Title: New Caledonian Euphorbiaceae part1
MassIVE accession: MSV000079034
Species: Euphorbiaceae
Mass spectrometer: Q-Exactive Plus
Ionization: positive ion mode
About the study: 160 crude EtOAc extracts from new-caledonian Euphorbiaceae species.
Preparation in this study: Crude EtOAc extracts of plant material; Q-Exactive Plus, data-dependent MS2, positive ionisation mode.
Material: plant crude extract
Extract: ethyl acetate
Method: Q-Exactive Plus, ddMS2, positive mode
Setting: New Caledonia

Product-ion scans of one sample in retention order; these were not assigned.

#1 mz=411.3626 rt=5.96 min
69.071|1241, 81.070|3591, 85.065|1019, 93.070|1565, 95.086|10000, 105.070|1301, 107.086|3850, 109.102|5918, 113.096|1538, 119.086|2959, 121.101|4509, 123.117|2146, 133.101|3586, 135.117|3708, 147.117|3782, 149.133|3230, 161.133|2913, 163.148|2827, 175.148|1949, 189.164|2549, 191.180|6040, 203.180|2367.

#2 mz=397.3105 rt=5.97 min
81.070|2932, 93.070|1436, 95.086|5015, 105.070|1512, 107.086|2583, 109.101|3596, 119.086|2595, 121.101|4424, 123.117|2229, 133.101|3049, 135.117|3486, 137.133|2134, 147.117|10000, 148.120|2048, 149.133|2001, 159.117|1278, 161.132|9038, 162.136|1920, 163.148|1140, 173.132|1310, 191.179|2357, 203.179|2363.

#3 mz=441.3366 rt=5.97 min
81.070|5317, 95.086|10000, 107.086|5518, 109.101|7109, 119.086|4795, 121.101|6230, 123.117|3748, 133.101|5293, 135.117|6021, 137.133|3840, 147.117|4775, 149.133|3262, 159.117|3782, 161.132|7041, 163.148|3625, 173.133|3665, 175.148|3530, 187.148|4880, 189.164|4766, 191.180|4663, 201.164|3198, 203.180|6196.

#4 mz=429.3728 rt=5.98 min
69.070|1493, 81.070|3616, 85.065|1530, 93.070|2194, 95.086|10000, 105.070|1479, 107.086|4546, 109.101|6152, 119.086|2749, 121.101|4617, 123.117|2732, 133.101|4529, 135.117|4612, 137.132|1317, 147.117|3652, 149.133|3967, 161.133|3569, 163.149|2659, 175.148|1577, 189.164|2598, 191.180|2976, 203.179|2067.

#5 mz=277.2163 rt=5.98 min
55.055|3198, 67.055|7598, 69.070|5469, 79.055|6069, 81.034|4441, 81.070|8408, 83.086|2347, 91.055|2795, 93.070|10000, 95.050|5298, 95.086|4717, 105.070|3384, 107.086|6558, 109.101|3369, 119.086|2496, 121.101|3557, 133.101|2705, 135.117|2174, 147.117|2756, 151.112|2529, 165.128|2327, 277.216|3489.

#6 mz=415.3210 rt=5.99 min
69.070|740, 81.070|2732, 93.070|1431, 95.086|4500, 107.086|3770, 109.101|3503, 119.086|2169, 121.101|4473, 123.117|1389, 133.101|3284, 135.117|4275, 147.117|10000, 149.133|2864, 161.133|7930, 163.148|2910, 173.133|765, 175.148|1882, 179.143|2678, 187.148|1487, 189.164|2854, 191.180|2324, 203.180|3384.

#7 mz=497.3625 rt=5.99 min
81.070|4412, 95.086|8706, 107.086|7314, 109.101|7930, 113.096|4233, 119.085|4739, 121.101|8276, 123.117|4387, 133.101|6694, 135.117|7749, 145.101|5747, 147.117|4731, 159.117|8911, 161.132|6089, 173.132|7446, 185.133|4670, 187.148|8403, 199.148|4434, 213.163|5142, 229.195|10000, 295.241|9087, 497.363|6997.

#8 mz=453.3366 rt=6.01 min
95.086|4478, 107.086|3750, 109.101|3843, 119.086|3433, 121.101|5176, 133.101|5039, 135.117|3245, 145.101|3354, 147.117|4561, 149.132|2856, 159.117|3364, 161.132|5044, 163.148|2673, 173.132|4072, 175.148|4192, 187.148|8086, 189.164|4458, 201.164|10000, 203.179|2808, 205.159|2632, 215.179|2952, 407.330|4829.

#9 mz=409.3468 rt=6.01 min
81.070|5845, 93.070|3618, 95.086|10000, 107.086|6143, 109.101|8433, 119.086|5488, 121.101|6870, 123.117|3845, 133.101|5688, 135.117|5386, 145.101|4670, 147.117|4573, 149.132|3884, 159.117|5991, 161.132|5854, 173.132|5586, 187.148|8232, 189.164|3857, 201.164|4885, 213.163|4307, 229.195|4048, 409.346|4038.

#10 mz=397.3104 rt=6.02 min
63.914|1158, 81.070|2155, 93.070|1142, 95.086|3770, 105.070|1361, 107.086|1736, 109.101|2834, 119.086|2095, 121.101|3218, 123.117|1820, 133.101|2693, 135.117|2766, 137.133|1909, 147.117|6582, 149.132|1804, 161.132|10000, 163.148|1533, 173.133|1154, 175.148|1226, 189.164|1805, 191.179|2537, 203.179|1819.

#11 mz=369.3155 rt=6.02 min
81.070|5181, 93.070|2822, 95.086|5293, 105.070|2400, 107.086|5205, 109.101|3040, 119.086|3352, 121.101|5015, 123.117|2025, 133.101|3191, 135.117|6611, 145.101|2336, 147.117|10000, 149.132|3977, 159.117|2054, 161.132|6025, 163.148|5474, 175.148|1936, 189.164|2705, 215.179|2383, 229.195|2542, 369.316|2051.

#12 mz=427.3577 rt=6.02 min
81.070|5718, 93.070|2318, 95.086|10000, 107.086|4797, 109.101|6494, 119.086|3042, 121.101|4819, 123.117|3127, 133.101|4277, 135.117|6836, 137.132|4673, 145.101|2361, 147.117|4163, 149.132|3713, 161.132|4219, 163.148|3367, 175.148|2289, 187.148|3777, 189.164|3335, 191.180|2382, 201.164|2502, 203.179|2158.

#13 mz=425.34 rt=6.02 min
81.070|5415, 93.070|3025, 95.086|10000, 105.070|2998, 107.086|6001, 109.101|7095, 119.086|3848, 121.101|5586, 123.117|4209, 133.101|4844, 135.117|5420, 147.117|5229, 149.132|4263, 159.117|3696, 161.132|7100, 163.148|3342, 175.148|3042, 187.148|3062, 189.164|4446, 191.179|3596, 201.164|3171, 203.180|2996.

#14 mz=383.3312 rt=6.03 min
63.910|2781, 81.070|6348, 93.070|3403, 95.086|10000, 105.070|4070, 107.086|5898, 109.101|6792, 119.086|7402, 121.101|7134, 123.117|2773, 133.101|4253, 135.117|5083, 147.117|5601, 149.132|5928, 159.117|3779, 161.132|8013, 163.148|4084, 175.148|5459, 189.164|2991, 191.179|3311, 203.180|2407, 383.333|2229.

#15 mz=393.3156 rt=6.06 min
81.070|3662, 95.086|8115, 107.086|5093, 109.101|5918, 119.086|5234, 121.101|4832, 133.101|7109, 135.117|3677, 145.101|5840, 147.117|5811, 159.117|10000, 161.132|4631, 163.148|3191, 171.117|3323, 173.132|6255, 185.132|3127, 187.148|7148, 189.164|4326, 201.164|4414, 203.179|3801, 215.179|2915, 393.314|2810.

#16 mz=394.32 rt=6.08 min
81.070|3267, 95.086|7124, 98.097|10000, 107.086|4265, 109.101|5269, 119.086|4824, 121.101|3965, 133.101|6172, 135.117|3005, 145.101|4436, 147.117|4783, 159.117|7275, 161.132|4060, 171.117|2922, 173.132|4612, 185.132|2571, 187.148|5400, 189.164|2947, 201.164|2842, 203.179|2406, 215.179|2471, 311.117|5591.

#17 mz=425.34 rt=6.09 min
81.070|5356, 93.070|2474, 95.086|10000, 107.086|5835, 109.101|9482, 119.086|3337, 121.101|6841, 123.117|4041, 133.101|4219, 135.117|6016, 137.133|2944, 147.117|3589, 149.132|4773, 159.117|2181, 161.133|4204, 163.148|3154, 175.148|2971, 187.148|2113, 189.164|4104, 191.179|3691, 201.164|2052, 203.179|2988.

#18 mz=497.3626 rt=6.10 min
81.070|4631, 95.086|7681, 107.086|7075, 109.101|7300, 113.096|4036, 119.086|6128, 121.101|6812, 123.117|4312, 133.101|6787, 135.117|9121, 145.101|5166, 159.117|8394, 161.132|5698, 171.117|4067, 173.132|7705, 185.132|5073, 187.148|8096, 201.164|4463, 213.164|4441, 229.195|8408, 295.242|9380, 497.364|10000.

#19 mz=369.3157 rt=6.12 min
81.070|3938, 93.070|2627, 95.086|4419, 105.070|2334, 107.086|4194, 109.102|2993, 119.086|3025, 121.101|4287, 123.117|2003, 133.101|3518, 135.117|5562, 145.101|1898, 147.117|10000, 149.133|3301, 159.117|2004, 161.133|5933, 163.148|3657, 175.148|2397, 189.164|2949, 215.180|2910, 229.195|2386, 369.316|2378.

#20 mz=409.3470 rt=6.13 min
81.070|5439, 93.070|3650, 95.086|10000, 107.086|6201, 109.101|6821, 119.086|5552, 121.101|6929, 123.117|3892, 133.101|5732, 135.117|6602, 145.101|4224, 147.117|5190, 149.133|4309, 159.117|5244, 161.133|6113, 163.148|4570, 175.148|3489, 187.148|7251, 189.164|4753, 201.164|4709, 213.164|3430, 409.348|3403.

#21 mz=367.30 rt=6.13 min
81.070|1497, 91.055|1223, 93.070|1880, 95.086|2181, 105.070|2325, 107.086|2245, 109.101|1808, 119.086|2095, 121.101|2240, 123.117|1108, 133.101|2566, 135.117|2499, 145.101|1548, 147.117|10000, 149.133|2253, 159.117|1245, 161.133|5273, 173.133|901, 175.148|1273, 189.163|1157, 229.196|854, 367.300|1356.

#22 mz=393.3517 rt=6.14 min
81.070|6763, 93.070|2747, 95.086|10000, 107.086|6294, 109.101|7290, 119.086|3733, 121.101|5815, 123.117|4287, 133.101|3872, 135.117|4983, 137.132|2871, 147.117|3689, 149.132|4888, 159.117|2852, 161.132|4509, 163.148|4126, 173.132|2764, 175.148|4236, 187.148|2578, 189.164|3679, 203.179|2756, 393.353|3745.

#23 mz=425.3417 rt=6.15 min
81.070|6714, 95.086|10000, 107.086|6201, 109.101|9404, 119.086|4165, 121.101|8789, 123.117|3813, 133.101|4631, 135.117|7065, 147.117|5664, 149.132|4629, 161.132|5083, 163.148|4355, 175.148|3677, 187.148|4417, 189.164|3899, 191.179|3738, 201.164|3740, 203.179|3884, 217.159|4719, 407.330|3838, 425.341|10000.

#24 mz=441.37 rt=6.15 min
63.974|2401, 81.070|4656, 93.070|2603, 95.086|10000, 107.086|5347, 109.101|6553, 119.086|3911, 121.101|5615, 123.117|2974, 133.101|4438, 135.117|5005, 147.117|4043, 149.132|4343, 159.117|2942, 161.132|3677, 163.148|2424, 173.132|2432, 175.148|3911, 189.164|3357, 191.179|4534, 203.179|3787, 204.183|2693.

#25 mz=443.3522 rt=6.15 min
81.070|3843, 95.086|7119, 107.086|5693, 109.101|6294, 119.086|4219, 121.101|7163, 133.101|4246, 135.117|7119, 139.111|3015, 147.117|4556, 149.133|3135, 159.117|3184, 161.132|4656, 163.148|6450, 175.148|3223, 179.143|7969, 187.148|3013, 201.164|6431, 203.179|7686, 217.158|10000, 235.169|5254, 407.330|5483.

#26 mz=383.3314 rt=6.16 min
67.055|2205, 81.070|6445, 93.070|3423, 95.086|10000, 105.070|3806, 107.086|5728, 109.101|6328, 119.086|6440, 121.101|6909, 123.117|2864, 133.101|4399, 135.117|5151, 147.117|4026, 149.132|6226, 159.117|2866, 161.132|8140, 163.148|4236, 173.132|2185, 175.148|5356, 189.164|2395, 191.179|4780, 203.179|2507.

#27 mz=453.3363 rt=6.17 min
63.913|3564, 81.070|4790, 93.070|2776, 95.086|10000, 107.086|7017, 109.101|6665, 119.086|4812, 121.101|6870, 123.117|3313, 133.101|4749, 135.117|4294, 137.133|3782, 147.117|4690, 149.132|2935, 161.132|3516, 173.132|2822, 175.148|3289, 177.164|2664, 187.148|4678, 189.164|4998, 201.163|2639, 203.180|3877.

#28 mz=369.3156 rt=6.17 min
81.070|3452, 93.070|2534, 95.086|3577, 105.070|2061, 107.086|3767, 109.101|2737, 119.086|2651, 121.101|3982, 123.117|1727, 133.101|3164, 135.117|5269, 145.101|1720, 147.117|10000, 149.132|2620, 161.132|5142, 163.148|3232, 175.148|1989, 187.148|1600, 189.164|2681, 203.179|1608, 215.179|2355, 229.195|2484.

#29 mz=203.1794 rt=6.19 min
55.055|607, 67.055|703, 69.070|1366, 81.070|2070, 83.086|643, 84.960|617, 91.055|1060, 93.070|1522, 95.086|4729, 105.070|3838, 107.086|3486, 109.101|4233, 119.086|4365, 121.101|2389, 123.117|846, 133.101|6367, 135.117|657, 147.117|7583, 148.120|598, 161.132|3164, 175.148|1342, 203.179|10000.

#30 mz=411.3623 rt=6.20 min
81.070|1359, 93.070|672, 95.086|2764, 105.070|1001, 107.086|1743, 109.101|2032, 119.086|1630, 121.101|1952, 123.117|897, 133.101|3152, 135.117|2164, 147.117|2134, 149.132|1071, 161.132|1427, 163.148|1088, 175.148|978, 177.164|974, 187.148|722, 189.164|10000, 191.179|1131, 203.179|1708, 215.179|641.

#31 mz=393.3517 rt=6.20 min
81.070|5293, 95.086|10000, 107.086|3499, 109.101|5981, 119.085|2446, 121.101|4597, 123.117|2915, 133.101|2937, 135.117|3472, 137.132|4067, 147.117|3108, 149.132|4094, 175.148|2646, 177.163|2854, 187.148|3638, 189.164|6587, 203.179|2571, 213.164|4329, 215.179|5957, 241.195|2830, 255.211|3555, 393.352|4922.

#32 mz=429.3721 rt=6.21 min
63.947|2578, 69.070|2374, 81.070|4565, 93.070|2495, 95.086|10000, 107.086|5151, 109.101|6357, 119.086|4468, 121.101|6968, 123.117|3345, 133.101|4517, 135.117|7031, 147.117|4131, 149.132|4414, 161.132|4089, 163.148|3538, 175.148|2939, 177.164|2256, 189.164|6528, 191.180|2959, 203.179|4167, 207.174|2698.

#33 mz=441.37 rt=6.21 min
63.940|2695, 81.070|5752, 95.086|10000, 105.070|2361, 107.086|4946, 109.101|6792, 119.086|4062, 121.101|4683, 123.117|3835, 133.101|4177, 135.117|5474, 137.132|5107, 147.117|4023, 149.132|3784, 159.116|2722, 161.132|3142, 173.132|2727, 175.148|3210, 187.148|3325, 189.164|4407, 191.179|3542, 203.179|2546.

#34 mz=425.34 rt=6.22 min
81.070|5352, 93.070|2590, 95.086|8062, 105.070|2549, 107.086|5376, 109.101|10000, 119.086|4583, 121.101|6021, 123.117|3457, 133.101|4766, 135.117|5889, 147.117|5073, 149.132|4136, 159.117|2854, 161.132|4807, 163.148|2808, 175.148|3669, 187.148|3262, 189.164|3950, 201.164|2734, 203.179|4297, 217.195|3018.

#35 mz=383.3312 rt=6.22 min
63.987|5698, 67.055|2729, 81.070|6753, 93.070|4226, 95.086|10000, 105.070|4331, 107.086|5342, 109.102|8154, 119.086|8755, 121.102|7939, 133.101|4883, 135.117|5317, 147.117|4316, 149.133|5381, 159.117|3394, 161.132|7319, 163.112|2527, 163.148|4565, 175.148|4700, 189.164|2634, 191.180|6606, 203.180|3428.

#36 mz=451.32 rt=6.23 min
69.071|2346, 81.070|3262, 93.070|3110, 95.086|10000, 105.070|1815, 107.086|9009, 109.101|6016, 119.086|3738, 121.101|6797, 123.117|2458, 133.101|4111, 135.117|3357, 137.132|2354, 147.117|3347, 149.132|1908, 161.132|1884, 163.148|1945, 171.117|1859, 177.164|2646, 183.117|1842, 189.164|4644, 203.179|4893.

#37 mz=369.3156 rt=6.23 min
67.055|1963, 81.070|7485, 91.055|1985, 93.070|3611, 95.086|5752, 105.070|3296, 107.086|6528, 109.101|4868, 119.086|3167, 121.101|6348, 123.117|2366, 133.101|4338, 135.117|9663, 147.117|10000, 149.132|5356, 159.117|2147, 161.132|7651, 163.148|6104, 175.148|2323, 189.164|3071, 215.179|2101, 369.317|2517.

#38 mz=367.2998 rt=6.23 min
81.070|2610, 91.055|1252, 93.070|2563, 95.086|2732, 105.070|3188, 107.086|2583, 109.101|2140, 119.086|3899, 121.101|2964, 133.101|4478, 135.080|3308, 135.117|3027, 145.101|2266, 147.117|8345, 149.132|4180, 159.117|1495, 161.132|10000, 175.111|2168, 175.148|1505, 203.143|1406, 205.159|1372, 367.299|1715.

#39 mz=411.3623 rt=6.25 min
69.070|978, 81.070|3215, 93.070|1381, 95.086|5444, 105.070|1907, 107.086|3337, 109.101|3657, 119.086|2651, 121.101|3760, 123.117|1467, 133.101|3442, 135.117|3650, 147.117|3547, 149.132|2095, 161.132|2542, 163.148|2311, 175.148|1808, 177.164|1858, 187.148|1384, 189.164|10000, 191.179|1425, 203.179|2493.

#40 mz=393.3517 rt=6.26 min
81.070|6909, 93.070|2605, 95.086|10000, 107.086|5625, 109.101|6689, 119.086|3281, 121.101|5679, 123.117|4387, 133.101|3237, 135.117|4841, 137.132|3521, 147.117|3662, 149.132|5029, 161.132|4114, 163.148|4622, 175.148|4458, 177.164|2729, 187.148|2786, 189.164|4409, 203.179|2678, 215.180|2671, 393.351|5137.

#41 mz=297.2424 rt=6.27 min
55.055|604, 57.034|900, 57.071|2507, 63.946|879, 63.950|615, 67.055|2009, 69.070|1663, 71.086|2141, 81.070|3035, 83.086|1279, 93.070|875, 95.086|3823, 97.102|956, 107.086|919, 109.101|2255, 121.101|1137, 123.117|801, 135.116|949, 141.127|659, 169.159|2183, 183.138|10000, 251.237|840.

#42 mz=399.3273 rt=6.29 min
57.071|1672, 69.070|2217, 81.070|4824, 83.086|2106, 93.070|2191, 95.086|10000, 97.102|1614, 107.086|3618, 109.101|5093, 119.086|1998, 121.101|5190, 123.117|2332, 133.101|2462, 135.117|5625, 147.117|2905, 149.132|4229, 161.132|1948, 163.148|1968, 177.127|1958, 191.179|5806, 203.180|1478, 217.195|1433.

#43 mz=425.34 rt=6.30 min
69.070|2418, 81.070|6118, 93.070|2324, 95.086|10000, 105.070|2111, 107.086|5596, 109.101|9292, 119.086|2947, 121.101|6455, 123.117|3862, 133.101|3257, 135.117|5581, 137.132|3018, 147.117|3752, 149.132|4321, 161.132|3674, 163.148|2773, 175.148|2251, 189.164|3796, 191.179|4082, 203.179|2898, 217.195|2795.

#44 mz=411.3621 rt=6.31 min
81.070|4250, 83.086|1769, 95.086|7266, 105.070|2240, 107.086|4236, 109.101|4915, 119.085|3730, 121.101|4373, 123.117|1952, 133.101|4487, 135.117|4539, 145.101|1771, 147.117|4197, 149.132|2883, 159.117|1991, 161.133|3457, 163.148|2223, 175.148|2017, 177.164|1775, 187.148|1882, 189.164|10000, 203.179|2255.

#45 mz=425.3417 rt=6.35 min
63.943|1917, 69.071|1688, 81.070|5479, 95.086|10000, 105.070|1870, 107.086|3748, 109.101|5166, 119.086|2817, 121.101|3745, 123.117|3530, 133.101|2598, 135.117|2761, 137.133|7837, 145.101|1700, 147.117|2311, 149.133|1995, 161.132|1882, 163.148|1658, 175.148|2334, 177.164|1702, 187.148|2507, 189.164|4634.

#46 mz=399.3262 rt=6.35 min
69.070|1394, 81.070|4043, 93.070|2312, 95.086|10000, 107.086|4258, 109.101|4353, 119.086|2300, 121.101|4680, 123.117|1984, 133.101|2352, 135.117|5605, 147.117|3408, 149.132|4465, 161.132|2378, 163.148|1926, 177.127|1703, 189.164|1499, 191.143|1528, 191.179|6216, 195.138|1647, 203.179|1566, 217.195|1638.

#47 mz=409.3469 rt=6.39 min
81.070|3359, 93.070|1740, 95.086|5537, 107.086|3875, 109.101|4275, 119.086|3259, 121.101|4331, 131.086|2737, 133.101|2844, 135.117|3274, 145.101|4097, 147.117|2455, 149.132|1958, 159.117|3293, 161.132|2328, 163.148|2102, 175.148|2296, 187.148|10000, 189.164|2749, 201.164|3992, 203.179|1770, 409.347|2159.

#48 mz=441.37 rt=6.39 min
81.070|7710, 83.086|1759, 95.086|10000, 105.070|1626, 107.086|2695, 109.101|5728, 119.086|2285, 121.101|3877, 123.117|4607, 133.101|2920, 135.117|3474, 137.132|8408, 145.101|1803, 147.117|2922, 149.132|2069, 159.117|1837, 161.132|2283, 163.148|1615, 173.132|1593, 187.148|4810, 189.164|2332, 191.179|2722.

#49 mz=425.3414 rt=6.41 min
63.944|3296, 81.070|6240, 93.070|3279, 95.086|10000, 105.070|3420, 107.086|5659, 109.101|7461, 119.086|4727, 121.101|7744, 123.117|3413, 133.101|5508, 135.117|5840, 147.117|6958, 149.132|4048, 159.117|3430, 161.132|6460, 173.132|3511, 175.148|4180, 187.148|4380, 189.164|4392, 201.164|3433, 425.341|3787.

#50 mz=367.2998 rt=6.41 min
63.985|1720, 81.070|2798, 91.055|1361, 93.070|2551, 95.086|2686, 105.070|2712, 107.086|2886, 109.101|2344, 119.086|3130, 121.101|2291, 123.117|1439, 133.101|4275, 135.080|3259, 135.117|3352, 145.101|2117, 147.117|8037, 149.132|3931, 159.117|1335, 161.132|10000, 175.112|2037, 189.164|1304, 367.300|1545.

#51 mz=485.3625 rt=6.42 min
69.070|1410, 81.070|6064, 83.086|1200, 95.086|9077, 107.086|1528, 109.101|4175, 121.101|1788, 123.117|3987, 133.101|1364, 135.117|1515, 137.132|10000, 147.117|953, 149.133|1259, 159.117|967, 171.117|1037, 173.132|1815, 199.148|1233, 201.163|1765, 227.179|961, 229.195|976, 245.154|1017, 351.305|1079.

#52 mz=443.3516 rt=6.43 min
64.010|5132, 69.071|3098, 81.070|5615, 93.070|3191, 95.086|10000, 107.086|5903, 109.101|7192, 119.086|4038, 121.101|6538, 123.117|4255, 133.101|3394, 135.117|6323, 137.133|3723, 145.101|2849, 147.117|4299, 149.132|4163, 161.132|5088, 163.148|3394, 175.149|2473, 187.149|2942, 189.164|3770, 191.179|2737.

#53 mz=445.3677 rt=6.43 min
69.070|2340, 81.070|3477, 93.070|2406, 95.086|10000, 107.086|4971, 109.101|5664, 119.086|2593, 121.101|6245, 123.117|2334, 133.101|2487, 135.117|6543, 147.117|2844, 149.133|3271, 161.132|3137, 163.148|5903, 181.159|3333, 187.148|3010, 191.179|2893, 201.164|4507, 203.179|4143, 219.174|5371, 409.346|3516.

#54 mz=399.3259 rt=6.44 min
57.071|1012, 69.070|1273, 81.070|6465, 83.086|992, 95.086|9531, 107.086|1215, 109.101|4585, 121.101|1461, 123.117|4680, 133.101|857, 135.117|1433, 137.132|10000, 147.117|1196, 149.133|1311, 159.117|1165, 161.132|1057, 173.132|1594, 175.148|1667, 201.164|1187, 203.179|1453, 215.179|886, 219.138|868.

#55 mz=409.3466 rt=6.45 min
81.070|4902, 93.070|2961, 95.086|10000, 105.070|3303, 107.086|7803, 109.101|5366, 119.086|4915, 121.101|7725, 133.101|3606, 135.117|5107, 145.101|4150, 147.117|4939, 149.132|3823, 159.117|4194, 161.132|4211, 163.148|2671, 173.132|3069, 175.148|2617, 187.148|4307, 189.164|3218, 191.179|3047, 201.164|4294.

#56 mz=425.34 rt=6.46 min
63.992|3083, 81.070|5864, 93.070|2896, 95.086|10000, 105.070|3096, 107.086|6196, 109.101|8193, 119.086|4229, 121.101|6455, 123.117|3372, 133.101|4949, 135.117|5308, 145.101|2686, 147.117|5566, 149.133|3799, 159.117|3225, 161.132|7041, 173.132|2654, 175.148|2993, 189.164|3499, 191.180|3101, 201.164|2832.

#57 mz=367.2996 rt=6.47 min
63.976|1265, 81.070|1539, 91.055|1249, 93.070|2197, 95.086|2126, 105.070|2263, 107.086|2377, 109.102|1899, 119.086|2106, 121.101|2317, 123.117|1236, 133.101|2617, 135.117|2639, 145.101|1803, 147.117|10000, 149.132|2375, 159.117|1251, 161.132|5220, 175.148|1284, 189.164|1117, 229.196|989, 367.299|1467.

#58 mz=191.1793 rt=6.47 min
55.055|645, 57.071|350, 67.055|368, 69.070|2300, 79.055|395, 81.070|907, 83.086|1362, 93.070|2142, 95.086|5957, 96.089|303, 97.102|996, 107.086|3198, 109.101|3093, 121.101|7202, 122.105|361, 123.117|583, 135.117|5767, 136.120|432, 149.132|1467, 163.028|351, 163.148|316, 191.179|10000.

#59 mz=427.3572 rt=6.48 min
63.955|2668, 69.070|2261, 81.070|4570, 93.070|2705, 95.086|10000, 107.086|5229, 109.101|6240, 119.086|3152, 121.101|5459, 123.117|2656, 133.101|4263, 135.117|5137, 145.101|2240, 147.117|4333, 149.132|3865, 161.132|4436, 163.148|2769, 175.148|2683, 187.148|2566, 189.164|4158, 201.164|2325, 203.179|2405.

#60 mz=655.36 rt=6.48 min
259.099|421, 304.097|1238, 305.102|451, 339.110|407, 439.214|933, 441.229|818, 555.261|7178, 556.268|3931, 557.273|506, 571.292|8262, 572.297|1332, 573.271|1891, 589.303|10000, 590.307|1685.
